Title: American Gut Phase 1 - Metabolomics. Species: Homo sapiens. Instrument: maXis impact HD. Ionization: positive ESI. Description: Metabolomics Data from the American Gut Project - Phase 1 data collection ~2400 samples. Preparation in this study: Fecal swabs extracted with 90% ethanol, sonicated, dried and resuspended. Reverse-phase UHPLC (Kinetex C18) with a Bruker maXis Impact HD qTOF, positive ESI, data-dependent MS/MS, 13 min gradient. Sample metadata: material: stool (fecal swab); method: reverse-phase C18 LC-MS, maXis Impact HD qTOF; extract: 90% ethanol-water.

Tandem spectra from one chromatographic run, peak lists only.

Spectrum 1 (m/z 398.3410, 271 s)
398.3414 | 100; 396.3311 | 1

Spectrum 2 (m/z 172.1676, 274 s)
172.1684 | 100; 150.0137 | 12; 145.1001 | 10; 97.0613 | 9; 153.1231 | 9; 99.0787 | 8; 148.0167 | 7; 137.0929 | 6; 120.9791 | 6

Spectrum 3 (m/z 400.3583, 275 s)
400.3567 | 100; 398.3418 | 24

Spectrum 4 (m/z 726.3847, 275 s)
726.3878 | 100; 541.2806 | 49; 343.1711 | 36; 583.2886 | 32; 416.2043 | 26; 601.2985 | 26; 385.2450 | 24; 150.0924 | 24; 666.3668 | 23; 587.1989 | 20; 450.7372 | 17; 311.1101 | 16; 344.1702 | 16; 603.3049 | 16; 269.1241 | 15; 369.1784 | 15; 484.1283 | 14; 439.3136 | 13

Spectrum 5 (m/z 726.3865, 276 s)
726.3914 | 100; 416.1949 | 22; 602.3043 | 20; 541.2800 | 20; 601.3076 | 17; 161.1319 | 15; 588.3098 | 15; 723.4742 | 14; 249.0990 | 14; 367.2157 | 12; 250.0951 | 12; 275.1690 | 12; 567.3860 | 11; 691.3626 | 11; 724.3959 | 11; 225.1350 | 10; 308.7394 | 10; 413.2280 | 10

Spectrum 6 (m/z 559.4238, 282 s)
541.3939 | 100; 233.1717 | 63; 557.2930 | 42; 117.0912 | 41; 175.1239 | 34; 559.4251 | 24; 542.3939 | 23; 349.2566 | 17; 489.1904 | 14; 234.1822 | 12; 147.1079 | 11; 540.0193 | 11; 303.2121 | 11; 543.5916 | 11; 226.9588 | 10; 137.0630 | 10; 188.1385 | 10; 216.1097 | 10

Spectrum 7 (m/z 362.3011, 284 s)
362.3015 | 100; 119.0850 | 23; 242.2073 | 15; 120.0882 | 14; 270.2379 | 14; 343.2319 | 14; 323.2666 | 12; 227.1378 | 11; 169.0894 | 9; 189.1140 | 9; 297.2178 | 9; 312.7522 | 9; 123.1142 | 9; 94.0726 | 8; 271.2415 | 8; 161.0548 | 8; 190.1662 | 7; 263.2387 | 7

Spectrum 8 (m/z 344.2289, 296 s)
121.0637 | 100; 269.1895 | 49; 135.1160 | 31; 325.2143 | 30; 297.2209 | 30; 163.1466 | 15; 147.0785 | 12; 173.0945 | 12; 161.0951 | 11; 344.2294 | 11; 307.2029 | 11; 270.1933 | 10; 122.0669 | 10; 298.2233 | 9; 326.2191 | 8; 267.1724 | 8; 135.0799 | 7; 205.1557 | 4

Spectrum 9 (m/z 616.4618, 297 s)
616.4695 | 100; 175.1334 | 50; 289.9396 | 49; 117.0922 | 40; 393.9673 | 37; 243.9398 | 27; 254.9248 | 26; 227.9270 | 23; 340.1519 | 23; 212.9135 | 21; 291.2056 | 21; 413.9702 | 20; 475.9937 | 18; 321.1519 | 18; 162.0546 | 17; 210.9193 | 16; 288.9221 | 16; 511.2412 | 16

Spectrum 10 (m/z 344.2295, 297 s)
121.0641 | 100; 269.1890 | 53; 135.1157 | 34; 325.2155 | 28; 297.2204 | 27; 163.1466 | 12; 161.0951 | 11; 344.2304 | 11; 147.0793 | 10; 270.1928 | 9; 173.0957 | 9; 122.0673 | 9; 307.2047 | 8; 135.0790 | 8; 267.1730 | 8; 326.2176 | 7; 298.2242 | 7; 147.1156 | 6

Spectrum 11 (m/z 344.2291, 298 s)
121.0639 | 100; 269.1886 | 52; 325.2153 | 32; 135.1160 | 30; 297.2208 | 28; 163.1469 | 15; 147.0797 | 11; 161.0950 | 11; 270.1912 | 11; 344.2302 | 10; 173.0945 | 10; 122.0670 | 9; 135.0796 | 9; 307.2045 | 9; 267.1723 | 9; 326.2167 | 8; 298.2221 | 7; 147.1159 | 5

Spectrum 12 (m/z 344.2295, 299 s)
121.0637 | 100; 269.1893 | 53; 325.2148 | 33; 135.1152 | 32; 297.2207 | 27; 163.1469 | 15; 147.0786 | 12; 270.1921 | 11; 344.2292 | 11; 161.0951 | 10; 122.0674 | 9; 173.0950 | 9; 326.2183 | 8; 267.1746 | 8; 307.2033 | 8; 135.0797 | 8; 298.2236 | 6; 175.1104 | 4

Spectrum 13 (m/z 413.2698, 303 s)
413.2646 | 100; 109.0647 | 9; 411.2055 | 8; 264.1227 | 7; 400.8399 | 6; 253.0734 | 6; 411.3091 | 6; 374.0174 | 6; 119.0866 | 5; 407.1178 | 5; 235.1675 | 5; 411.2521 | 5; 183.1051 | 4; 133.0829 | 4; 267.0485 | 4; 379.2889 | 4; 99.0780 | 4; 333.2036 | 4

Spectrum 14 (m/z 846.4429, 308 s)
415.2108 | 100; 119.0850 | 77; 437.1933 | 75; 432.2363 | 32; 416.2141 | 25; 135.0792 | 25; 281.1374 | 16; 433.2419 | 9; 120.0879 | 8; 438.1990 | 8; 147.0645 | 6; 129.0542 | 4; 136.0823 | 3; 417.2156 | 3

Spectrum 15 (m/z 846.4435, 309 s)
415.2110 | 100; 437.1931 | 52; 119.0844 | 42; 432.2372 | 34; 416.2150 | 26; 135.0793 | 17; 281.1376 | 11; 433.2430 | 8; 120.0883 | 5; 438.1975 | 4; 417.2153 | 4

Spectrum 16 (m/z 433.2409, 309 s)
119.0844 | 100; 135.0791 | 45; 415.2102 | 38; 281.1388 | 16; 120.0884 | 14; 416.2155 | 12; 136.0831 | 8; 129.0535 | 6; 107.0847 | 5; 282.1400 | 4; 417.2145 | 3; 133.0635 | 3; 147.0642 | 3; 111.0441 | 2; 91.0527 | 2; 117.0669 | 2

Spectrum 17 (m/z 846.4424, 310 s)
415.2109 | 100; 437.1926 | 56; 119.0844 | 52; 432.2376 | 35; 416.2157 | 31; 135.0795 | 20; 433.2397 | 11; 281.1374 | 10; 438.1971 | 5; 120.0876 | 5; 129.0534 | 4; 417.2139 | 3; 282.1402 | 2; 415.1536 | 2; 147.0639 | 2

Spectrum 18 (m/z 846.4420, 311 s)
415.2108 | 100; 119.0841 | 52; 437.1922 | 44; 432.2370 | 39; 416.2153 | 28; 135.0792 | 21; 281.1378 | 11; 433.2420 | 10; 417.2164 | 8; 120.0884 | 5; 438.1973 | 4; 129.0534 | 4; 282.1403 | 3; 147.0621 | 3

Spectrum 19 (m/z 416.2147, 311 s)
119.0846 | 100; 135.0787 | 15; 120.0881 | 11; 136.0836 | 3; 281.1367 | 2

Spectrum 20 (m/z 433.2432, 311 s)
119.0841 | 100; 135.0799 | 62; 415.2126 | 35; 281.1364 | 20; 416.2147 | 13; 120.0878 | 12; 129.0550 | 7; 107.0839 | 6; 136.0812 | 5; 282.1414 | 5; 133.0655 | 4; 147.0650 | 4; 405.1558 | 3; 417.2167 | 3; 91.0537 | 3; 423.1724 | 3; 85.0294 | 2; 295.1094 | 2

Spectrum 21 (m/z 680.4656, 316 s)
680.4638 | 100; 335.1595 | 8; 677.4501 | 6; 177.1198 | 6; 357.1523 | 5; 185.0231 | 5; 678.3375 | 5; 331.1703 | 5; 437.1919 | 5; 678.4434 | 5; 315.2052 | 4; 89.0611 | 4; 342.1606 | 4; 387.1395 | 4; 423.1661 | 4; 446.6768 | 4; 677.5185 | 4; 216.0465 | 4

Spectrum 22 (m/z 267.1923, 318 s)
267.1924 | 100; 83.0484 | 12; 98.9641 | 7; 251.2023 | 7; 175.1071 | 7; 83.0858 | 6; 221.0669 | 6; 119.0849 | 6; 135.0810 | 5; 125.0928 | 5; 141.1295 | 5; 230.0772 | 5; 247.1523 | 5; 123.0756 | 5; 152.1435 | 4; 239.1409 | 4

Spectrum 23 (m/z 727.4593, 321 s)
415.2826 | 100; 724.3240 | 22; 416.2860 | 22; 415.2094 | 11; 725.3337 | 11; 433.2881 | 9; 335.2108 | 8; 727.4608 | 8; 189.1201 | 7; 703.2866 | 7; 435.2935 | 7; 720.0271 | 7; 357.2717 | 6; 665.1675 | 6; 724.4828 | 6; 589.5419 | 6; 197.1261 | 6; 233.1530 | 6

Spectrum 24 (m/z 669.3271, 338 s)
667.3292 | 100; 609.2871 | 61; 607.3140 | 51; 429.2242 | 24; 489.2472 | 24; 369.2031 | 22; 345.3134 | 19; 228.1876 | 16; 487.2799 | 16; 151.1030 | 15; 387.8721 | 15; 157.0988 | 14; 285.2203 | 14; 608.0166 | 14; 107.0458 | 14; 328.2851 | 13; 145.1465 | 13; 288.1964 | 13

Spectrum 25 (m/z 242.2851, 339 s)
242.2819 | 100; 223.1695 | 5; 109.9651 | 5; 109.0973 | 5; 205.1584 | 4

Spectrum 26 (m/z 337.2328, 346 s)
337.2318 | 100; 335.2295 | 10; 119.0874 | 6; 99.9907 | 6; 303.2375 | 6; 289.0226 | 6; 335.3132 | 6; 293.2512 | 5; 133.0615 | 5; 95.0817 | 5; 331.0826 | 5; 201.1606 | 5; 289.1994 | 4; 326.7594 | 4; 195.1208 | 4; 217.0942 | 4; 149.0100 | 4; 312.1110 | 3

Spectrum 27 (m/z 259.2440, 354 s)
230.2468 | 100; 259.2441 | 34; 240.2332 | 24; 231.2527 | 12; 241.2345 | 9; 212.2340 | 4; 207.0861 | 3; 227.1794 | 3; 157.0295 | 3; 212.2132 | 2; 109.1028 | 2; 232.2466 | 2

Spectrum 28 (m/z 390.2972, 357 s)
390.3010 | 100; 336.2686 | 13; 357.2779 | 12; 175.1501 | 11; 301.2508 | 10; 163.1481 | 9; 358.2802 | 9; 147.1084 | 8; 258.2439 | 8; 253.1426 | 8; 162.0991 | 8; 188.9435 | 7; 189.1621 | 7; 233.1520 | 7; 122.0952 | 7; 312.1624 | 7; 133.0986 | 7; 105.0666 | 7

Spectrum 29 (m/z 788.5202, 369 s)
788.5214 | 100; 133.0854 | 43; 89.0582 | 30; 247.2050 | 24; 177.1133 | 21; 87.0426 | 15; 291.2307 | 15; 780.5045 | 11; 780.0057 | 10; 407.2015 | 9; 781.0131 | 9; 166.0896 | 8; 121.0641 | 8; 784.3527 | 6; 292.2308 | 6; 163.1092 | 5; 265.1631 | 5; 144.0786 | 5

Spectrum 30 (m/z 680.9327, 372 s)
680.9318 | 100; 678.4538 | 94; 678.9567 | 71; 133.0849 | 51; 89.0588 | 43; 177.1113 | 26; 669.9471 | 25; 670.4415 | 22; 247.2044 | 17; 121.0644 | 16; 291.2294 | 15; 221.1370 | 15; 672.4318 | 10; 670.9412 | 9; 451.2294 | 8; 199.1229 | 8; 102.0665 | 7; 147.0784 | 7

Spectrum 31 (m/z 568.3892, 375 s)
568.3880 | 100; 133.0849 | 85; 559.8809 | 79; 89.0596 | 79; 560.3754 | 58; 562.3560 | 55; 227.1994 | 55; 499.2844 | 39; 496.8055 | 39; 291.2299 | 36; 177.1114 | 33; 131.0692 | 30; 165.0925 | 30; 560.8765 | 29; 121.0635 | 29; 127.1459 | 26; 247.2049 | 25; 562.8606 | 23

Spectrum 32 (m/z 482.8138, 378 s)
89.0582 | 100; 133.0824 | 63; 85.0995 | 58; 121.0632 | 43; 177.1122 | 40; 227.1965 | 36; 474.2915 | 36; 247.2061 | 29; 411.2307 | 29; 147.0819 | 29; 291.2278 | 29; 199.1252 | 28; 165.0896 | 26; 127.1456 | 25; 409.2389 | 23; 221.1381 | 22; 408.7456 | 22; 341.3051 | 20

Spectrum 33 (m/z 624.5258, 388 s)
323.2547 | 100; 622.0283 | 20; 324.2581 | 20; 325.2634 | 2

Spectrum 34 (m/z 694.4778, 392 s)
694.4793 | 100; 395.2545 | 44; 396.2591 | 17; 691.3729 | 6; 321.2427 | 4; 690.5153 | 3; 397.2812 | 3; 373.2690 | 3; 691.5071 | 3; 323.2575 | 3; 305.1255 | 2; 692.5385 | 2; 157.1203 | 2; 577.3478 | 2; 81.0705 | 2; 692.5013 | 2; 692.3671 | 2; 655.4481 | 2

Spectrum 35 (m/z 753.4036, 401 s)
753.4050 | 100; 751.5195 | 57; 751.4094 | 50; 693.3862 | 30; 453.2934 | 24; 454.3066 | 18; 133.0847 | 17; 513.3192 | 17; 633.3661 | 16; 750.4087 | 12; 326.2796 | 12; 694.4055 | 12; 694.3718 | 11; 159.1001 | 11; 572.3643 | 11; 692.4017 | 11; 750.5114 | 10; 535.5295 | 10

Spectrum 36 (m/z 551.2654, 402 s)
551.2646 | 100; 177.1125 | 8; 523.2735 | 7; 231.2094 | 6; 393.2091 | 6; 548.3554 | 6; 232.2121 | 5; 524.2729 | 5; 495.2778 | 5; 463.2184 | 5; 493.2906 | 5; 436.2204 | 4; 449.2299 | 4; 549.3490 | 4; 133.0872 | 4; 166.0867 | 4; 89.0566 | 4; 509.2550 | 3

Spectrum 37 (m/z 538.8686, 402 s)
538.8655 | 100; 89.0587 | 94; 530.3539 | 81; 527.8850 | 80; 133.0856 | 80; 530.8591 | 62; 210.1165 | 50; 528.3739 | 44; 177.1095 | 41; 537.2846 | 38; 188.1040 | 37; 221.1370 | 31; 537.3307 | 31; 501.3918 | 30; 134.0868 | 29; 99.1152 | 27; 127.1456 | 27; 289.1569 | 27

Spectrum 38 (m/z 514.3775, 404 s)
89.0598 | 100; 133.0837 | 57; 505.8615 | 44; 508.3408 | 35; 514.3760 | 35; 414.7641 | 28; 177.1096 | 28; 508.8411 | 26; 506.3744 | 25; 221.1383 | 23; 506.8565 | 23; 276.1569 | 18; 406.2507 | 18; 188.1001 | 15; 507.3603 | 14; 134.0887 | 13; 254.1410 | 13; 315.2816 | 13

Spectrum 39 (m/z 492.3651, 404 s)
89.0592 | 100; 177.1113 | 87; 133.0843 | 69; 233.2265 | 52; 483.8546 | 46; 486.3326 | 39; 384.2324 | 36; 395.2259 | 35; 395.7322 | 31; 489.3609 | 31; 393.2514 | 30; 413.2858 | 30; 271.2625 | 29; 265.1647 | 28; 375.2454 | 28; 199.1250 | 24; 484.3482 | 24; 301.2176 | 21

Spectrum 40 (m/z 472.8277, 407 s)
133.0851 | 100; 89.0591 | 62; 461.8383 | 54; 307.1109 | 43; 373.2129 | 42; 177.1097 | 41; 363.1705 | 40; 188.1024 | 36; 271.2634 | 35; 254.1410 | 33; 221.1377 | 32; 166.0892 | 31; 227.2376 | 31; 210.1201 | 30; 464.8134 | 29; 251.0500 | 27; 373.7093 | 26; 419.2249 | 26

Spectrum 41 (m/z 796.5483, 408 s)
796.5493 | 100; 792.5965 | 6; 793.4882 | 3; 255.2307 | 3; 794.5364 | 2; 737.4118 | 2; 793.6003 | 2; 247.2049 | 2; 793.4329 | 1; 133.0861 | 1; 221.1387 | 1; 775.5851 | 1

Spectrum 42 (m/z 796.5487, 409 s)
796.5500 | 100; 792.5973 | 8; 89.0591 | 3; 794.5123 | 3; 255.2304 | 2; 793.5931 | 2; 793.5012 | 2; 775.5597 | 1; 145.0997 | 1

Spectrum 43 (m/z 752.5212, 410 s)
752.5223 | 100; 749.5710 | 4; 255.2280 | 4; 693.4063 | 3; 693.3770 | 2; 89.0595 | 2; 633.3561 | 2; 573.3361 | 2; 748.5672 | 2; 749.5296 | 2; 750.4570 | 2; 694.3918 | 1; 311.2705 | 1; 453.2953 | 1; 749.4530 | 1

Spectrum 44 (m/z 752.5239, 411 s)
752.5223 | 100; 748.5782 | 5; 633.3650 | 4; 693.3867 | 4; 749.4688 | 3; 573.3481 | 3; 513.3266 | 2; 694.3843 | 2; 453.3014 | 2; 750.5237 | 2; 133.0826 | 2; 691.4124 | 2; 311.2782 | 2; 631.3798 | 2; 291.2323 | 2; 118.1029 | 1; 255.2250 | 1; 629.3557 | 1

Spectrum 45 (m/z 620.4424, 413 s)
620.4412 | 100; 540.0050 | 21; 245.9359 | 9; 393.9703 | 8; 558.0175 | 7; 455.9885 | 6; 475.9924 | 5; 331.9507 | 5; 289.9426 | 5; 413.9771 | 4; 477.9925 | 4; 243.9394 | 4; 373.9625 | 4; 415.9736 | 4; 274.9289 | 3; 247.9317 | 3; 290.9213 | 3; 309.9479 | 3

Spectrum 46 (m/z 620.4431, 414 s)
620.4422 | 100; 540.0041 | 20; 245.9358 | 13; 477.9850 | 10; 393.9680 | 8; 289.9427 | 7; 331.9538 | 7; 243.9413 | 7; 558.0174 | 6; 246.9201 | 6; 351.9592 | 6; 247.9336 | 5; 415.9677 | 5; 455.9899 | 5; 413.9745 | 5; 329.9549 | 5; 267.9414 | 5; 475.9978 | 5

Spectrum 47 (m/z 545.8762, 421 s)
89.0593 | 100; 133.0847 | 60; 545.8779 | 50; 232.1285 | 49; 177.1102 | 42; 117.0897 | 41; 534.8904 | 38; 537.3651 | 27; 221.1356 | 24; 244.1634 | 22; 535.3862 | 22; 333.1869 | 22; 123.1131 | 21; 521.2457 | 21; 537.8718 | 20; 186.1202 | 20; 285.2808 | 18; 350.2794 | 18

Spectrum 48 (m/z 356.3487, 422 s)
338.3415 | 100; 331.3043 | 89; 239.1491 | 43; 332.2991 | 43; 243.2085 | 36; 354.3053 | 33; 95.0474 | 32; 227.2229 | 32; 97.0963 | 31; 148.0822 | 30; 228.2223 | 29; 175.1462 | 28; 153.1263 | 27; 123.1146 | 26; 251.2786 | 26; 319.2944 | 26; 354.3408 | 26; 95.0159 | 25

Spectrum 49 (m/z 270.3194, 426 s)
83.0486 | 100; 125.0205 | 72; 211.1724 | 70; 121.0970 | 67; 268.3016 | 65; 83.0855 | 59; 135.1148 | 54; 85.1002 | 48; 97.0996 | 43

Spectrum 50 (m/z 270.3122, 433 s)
270.3143 | 100; 179.1430 | 17; 85.0999 | 13; 107.0874 | 12; 137.0938 | 12; 248.2240 | 11; 158.1453 | 10; 171.1350 | 9; 207.2121 | 8; 228.2272 | 8; 95.0856 | 6

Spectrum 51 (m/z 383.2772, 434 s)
383.2737 | 100; 149.1323 | 8; 95.0834 | 7; 381.1771 | 6; 298.9649 | 6; 381.3382 | 5; 239.2057 | 5; 298.9110 | 4; 345.2721 | 4; 251.1510 | 4; 371.3336 | 4; 316.0586 | 4; 203.1732 | 4; 348.2997 | 4; 287.2244 | 3; 298.2672 | 3; 287.2668 | 3; 179.1413 | 3

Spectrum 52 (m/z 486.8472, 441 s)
133.0858 | 100; 89.0593 | 64; 373.2090 | 43; 373.7110 | 30; 188.1008 | 30; 478.8347 | 29; 124.0786 | 27; 475.8549 | 27; 333.1939 | 25; 210.1183 | 24; 254.1509 | 24; 155.0954 | 24; 283.2637 | 23; 144.0765 | 22; 374.2210 | 21; 484.3847 | 19; 478.3300 | 18; 476.3666 | 15

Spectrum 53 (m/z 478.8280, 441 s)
283.2646 | 100; 133.0829 | 24; 177.1113 | 21; 188.1027 | 19; 89.0578 | 18; 284.2663 | 17; 95.0832 | 17; 162.0555 | 10; 471.3188 | 10; 107.0908 | 10; 222.1505 | 10; 417.2315 | 10; 134.0879 | 10; 225.0395 | 10; 427.6955 | 9; 239.2403 | 9; 265.1592 | 9; 359.2430 | 9

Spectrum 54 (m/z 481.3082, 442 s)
481.3096 | 100; 283.2621 | 63; 89.0578 | 29; 133.0846 | 17; 284.2644 | 16; 479.3291 | 16; 177.1078 | 12; 285.2747 | 11; 424.0827 | 11; 262.1021 | 10; 353.2225 | 10; 251.1030 | 10; 253.1280 | 10; 466.3902 | 10; 241.2181 | 10; 470.3179 | 10; 479.1887 | 10; 307.2747 | 9

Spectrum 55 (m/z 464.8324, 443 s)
177.1118 | 100; 133.0855 | 94; 89.0595 | 89; 456.3200 | 74; 351.2021 | 73; 340.2202 | 68; 85.0993 | 49; 166.0914 | 39; 464.8352 | 38; 155.1754 | 37; 221.1376 | 34; 211.2437 | 32; 188.0977 | 30; 276.1627 | 29; 454.8599 | 29; 347.1744 | 27; 232.1300 | 27; 428.3487 | 27

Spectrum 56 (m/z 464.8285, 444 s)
89.0578 | 100; 133.0839 | 93; 351.2001 | 87; 456.3233 | 72; 340.2101 | 68; 456.8245 | 59; 427.3503 | 38; 351.7006 | 37; 177.1097 | 36; 428.3609 | 35; 210.1181 | 30; 155.0893 | 24; 462.3160 | 23; 457.3200 | 23; 232.1329 | 23; 254.1499 | 22; 163.1113 | 21; 90.0585 | 20

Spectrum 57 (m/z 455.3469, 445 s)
409.3448 | 100; 438.3392 | 90; 98.9821 | 76; 351.6995 | 70; 155.1026 | 66; 166.0991 | 64; 89.0556 | 62; 201.1633 | 60; 437.3408 | 59; 455.3489 | 59; 320.1749 | 54; 438.3770 | 50; 192.1803 | 49; 203.1777 | 48; 340.7058 | 47; 265.1581 | 43; 311.2427 | 40; 227.1809 | 38

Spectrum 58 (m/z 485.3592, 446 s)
485.3572 | 100; 373.2144 | 9; 146.0924 | 7; 202.1109 | 7; 116.0775 | 6; 370.7363 | 6; 442.3161 | 6; 102.0511 | 6; 475.8561 | 6; 169.1741 | 6; 302.2792 | 6; 135.1146 | 5; 265.1595 | 5; 210.1123 | 5; 175.0912 | 5; 176.1460 | 5; 427.1142 | 5; 437.3350 | 5

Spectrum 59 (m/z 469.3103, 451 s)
469.3122 | 100; 466.3090 | 9; 466.5265 | 9; 467.5291 | 8; 280.2399 | 4; 135.1114 | 4; 187.0459 | 4; 184.0545 | 3; 466.4164 | 3; 90.0637 | 3; 231.1742 | 3; 133.0995 | 3; 287.2710 | 3; 356.1894 | 3; 449.3743 | 3; 205.0541 | 3; 232.2038 | 3; 240.1254 | 3

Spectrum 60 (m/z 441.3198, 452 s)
441.3205 | 100; 439.5099 | 12; 142.1342 | 5; 261.2623 | 5; 164.1647 | 4; 213.1648 | 4; 294.1885 | 4; 269.2171 | 4; 163.1189 | 4; 228.2052 | 4; 149.0969 | 4; 145.0783 | 4; 229.0450 | 4; 240.1479 | 3; 338.3782 | 3; 105.0695 | 3; 235.2074 | 3; 96.0863 | 3

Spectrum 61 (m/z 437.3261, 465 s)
98.9822 | 100; 437.3208 | 29; 137.0607 | 17; 121.0612 | 10; 87.0441 | 10; 116.9911 | 9; 420.3349 | 9; 435.3122 | 9; 89.0583 | 9; 241.1758 | 8; 179.1801 | 8; 196.1317 | 8; 109.0643 | 7; 108.0938 | 7; 392.2621 | 7; 180.1013 | 6; 392.3801 | 6; 435.2483 | 6

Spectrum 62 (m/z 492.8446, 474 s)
311.2940 | 100; 133.0833 | 30; 89.0566 | 19; 312.3022 | 11; 102.0703 | 11; 297.2786 | 10; 364.8232 | 9; 301.2735 | 8; 476.4242 | 8; 144.0723 | 8; 243.1836 | 8; 439.3167 | 7; 271.3304 | 7; 351.7131 | 7; 351.2044 | 7; 417.0256 | 7; 492.8499 | 7; 117.0927 | 6

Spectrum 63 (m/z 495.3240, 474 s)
495.3231 | 100; 311.2952 | 56; 89.0580 | 17; 312.2955 | 15; 133.0854 | 14; 177.1097 | 10; 254.1425 | 6; 199.1296 | 6; 111.1149 | 5; 267.2699 | 5; 166.1112 | 5; 482.4457 | 5; 155.0977 | 5; 151.0734 | 4; 493.4115 | 4; 222.1393 | 3; 267.1720 | 3; 301.2135 | 3

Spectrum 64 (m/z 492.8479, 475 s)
311.2930 | 100; 312.2979 | 52; 439.3822 | 15; 132.0988 | 13; 175.1479 | 12; 239.1716 | 12; 333.1883 | 12; 484.8262 | 12; 297.2738 | 12; 175.0001 | 11; 203.1315 | 11; 294.9927 | 11; 484.3199 | 11; 109.1010 | 11; 474.5010 | 11; 490.4469 | 10; 165.0888 | 10; 485.3088 | 9

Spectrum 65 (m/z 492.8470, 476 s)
311.2927 | 100; 312.2934 | 49; 163.1427 | 35; 484.3534 | 28; 430.1413 | 25; 377.2123 | 23; 321.2330 | 22; 123.1220 | 22; 251.2332 | 22; 166.0889 | 20; 272.1938 | 20; 95.0850 | 18; 85.1029 | 17; 139.1436 | 17; 283.1845 | 17; 91.0517 | 17; 267.2321 | 17; 343.2476 | 17

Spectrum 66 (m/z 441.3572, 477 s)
441.3523 | 100; 95.0831 | 19; 438.5165 | 15; 137.1366 | 8; 93.0703 | 8; 97.1025 | 7; 395.2986 | 7; 439.3493 | 7; 439.5144 | 6; 135.1150 | 6; 271.2426 | 6; 439.2216 | 6; 165.0497 | 6; 193.1931 | 6; 331.2484 | 6; 184.8829 | 5; 353.3416 | 5; 109.1041 | 5

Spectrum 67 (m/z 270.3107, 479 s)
85.1001 | 100; 91.0539 | 57; 268.2524 | 50; 148.0848 | 46; 223.8719 | 33; 202.8737 | 30; 211.2079 | 30; 253.2648 | 30

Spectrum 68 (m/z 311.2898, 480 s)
311.2915 | 100; 233.1779 | 15; 97.0658 | 12; 161.0797 | 11; 270.9116 | 10; 141.0684 | 9; 157.0991 | 9; 155.0603 | 8; 291.3116 | 8; 124.1103 | 7; 167.8077 | 7; 215.8681 | 6

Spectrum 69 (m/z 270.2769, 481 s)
270.2792 | 100; 179.0707 | 6; 137.0479 | 4

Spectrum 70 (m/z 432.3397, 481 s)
311.2943 | 100; 166.0845 | 26; 120.0798 | 25; 98.9813 | 16; 312.2974 | 15; 151.0757 | 13; 255.2088 | 11; 215.0000 | 8; 196.9713 | 8; 257.2228 | 8; 295.7883 | 8; 251.8576 | 8; 299.2049 | 7; 291.2362 | 6; 168.0126 | 5; 203.1395 | 5; 179.0050 | 5; 409.2751 | 5

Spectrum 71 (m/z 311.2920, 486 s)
311.2928 | 100; 309.3088 | 10; 270.2806 | 7; 83.0865 | 7; 81.0719 | 5; 117.0338 | 3; 200.1997 | 3; 270.3153 | 3; 302.9716 | 2

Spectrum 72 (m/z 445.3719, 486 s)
165.0908 | 100; 427.3548 | 58; 191.1078 | 19; 428.3625 | 15; 445.3729 | 14; 429.3541 | 14; 205.1210 | 14; 311.2944 | 13; 216.1268 | 12; 231.1128 | 12; 102.9507 | 11; 289.2174 | 11; 443.3428 | 11; 177.0889 | 10; 131.0867 | 9; 138.1347 | 9; 149.0880 | 9; 189.1281 | 9

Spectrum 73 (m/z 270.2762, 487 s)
270.2797 | 100; 86.1037 | 7; 83.0839 | 7; 95.0859 | 4

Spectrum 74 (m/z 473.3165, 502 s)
361.1919 | 100; 473.3207 | 95; 305.1279 | 62; 417.2557 | 45; 249.0670 | 34; 362.1938 | 26; 418.2592 | 15; 306.1317 | 13; 471.3250 | 13; 361.1077 | 4; 98.9860 | 4; 81.0694 | 3; 417.2080 | 3; 307.1373 | 3; 289.2547 | 3; 428.4622 | 3; 177.1037 | 3; 207.0832 | 3
